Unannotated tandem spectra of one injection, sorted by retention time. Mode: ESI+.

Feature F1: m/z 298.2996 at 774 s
Moderate: 102.0899, 265.2531, 135.1161, 115.9647, 99.0808, 214.1103, 257.2504, 173.0863, 290.8407, 195.0138, 163.1431, 210.1095, 254.2882, 158.1436, 173.0367, 185.0921, 296.2910
Major: 298.3007

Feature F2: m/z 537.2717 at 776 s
Moderate: 509.2643, 253.1351, 463.2599, 522.2604, 535.3829, 435.2426, 450.2382, 263.2306, 508.2446, 211.0587, 449.2088, 508.2298, 256.2480, 283.1834, 534.3762, 507.2659
Major: 537.2698, 535.2521

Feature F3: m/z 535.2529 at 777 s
Moderate: 533.2385, 447.1987, 532.2192, 476.2397, 133.0963, 449.2255, 509.2691, 283.1717, 510.2856, 438.2651, 302.9580, 281.2167, 356.3973, 152.0569, 217.1812, 291.8928, 476.4651
Major: 535.2540

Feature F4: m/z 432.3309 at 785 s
Moderate: 167.0922, 103.0526, 185.0014, 207.1781, 262.2315, 153.0768, 220.0169, 210.0087, 109.0937, 153.0461, 123.1140, 391.1665, 164.0851, 168.0373, 327.9588
Major: 165.0845, 120.0768, 166.0831

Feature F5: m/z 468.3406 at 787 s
Moderate: 305.2683, 186.0547, 466.5246, 95.0817, 125.0244, 327.1492, 151.1095, 281.2796, 243.2058, 249.2065, 179.1691, 345.2239, 90.9735, 199.0032, 158.9645, 204.0704, 215.0186
Major: 468.3440

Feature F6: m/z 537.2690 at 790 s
Moderate: 510.2823, 535.3843, 163.1418, 477.2348, 534.2994, 450.2267, 449.2396, 449.2015, 522.2748, 299.1501, 333.0430, 532.9586, 202.8860, 311.2067, 187.0551
Major: 537.2712, 535.2484, 509.2855

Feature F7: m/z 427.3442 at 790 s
Moderate: 205.1184, 232.0835, 177.0827, 161.0918, 123.1132, 187.0116, 172.9843, 163.0834, 233.1523, 288.0878, 133.0999, 358.2683, 206.1236, 167.0108, 132.0892
Major: 165.0849, 137.0912, 166.0865

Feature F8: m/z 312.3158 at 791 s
Moderate: 310.3010, 116.1024, 176.0017, 298.8794, 213.1540, 121.1000, 184.9792, 168.0481, 203.8589, 95.0801, 209.1086, 215.0980, 299.1578, 102.0911, 269.0512, 111.1108, 129.0642
Major: 312.3167

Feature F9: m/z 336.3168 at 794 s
Minor: 123.0769, 325.8580, 308.1258, 126.1545
Moderate: 280.2547, 112.0728, 268.2941, 235.1594, 263.2298, 212.2249, 164.0675, 210.1826, 154.1175, 264.1645, 98.0597, 281.2455, 46.0689
Major: 336.3151

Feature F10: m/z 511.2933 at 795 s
Moderate: 217.0355, 216.0292, 283.2537, 243.0522, 241.0452, 468.3346, 429.1687, 187.0299, 256.2590, 168.0923, 202.0781, 236.2244, 509.5443, 162.0882, 436.3471, 317.1652
Major: 215.0274, 511.2937

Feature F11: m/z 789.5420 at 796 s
Minor: 787.5375, 398.2619, 416.2724, 433.2808, 358.2665, 357.2722, 359.2761, 165.0877, 102.0610, 404.2245, 175.1194, 397.3222, 185.0655, 291.0856, 371.6736
Moderate: 415.2708, 397.2614
Major: 789.5412

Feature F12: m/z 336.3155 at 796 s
Moderate: 135.1177, 140.1018, 278.2351, 300.8517, 149.0936, 112.0734, 107.0463, 208.8816, 97.0967, 109.0982, 159.1806, 322.7502, 111.0748, 151.1027, 179.1777, 119.0851, 157.0984
Major: 336.3175

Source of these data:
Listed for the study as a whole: Homo sapiens, Rattus norvegicus
Acquired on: maXis
Preparation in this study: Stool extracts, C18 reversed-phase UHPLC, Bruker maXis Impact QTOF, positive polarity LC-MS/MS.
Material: stool
Method: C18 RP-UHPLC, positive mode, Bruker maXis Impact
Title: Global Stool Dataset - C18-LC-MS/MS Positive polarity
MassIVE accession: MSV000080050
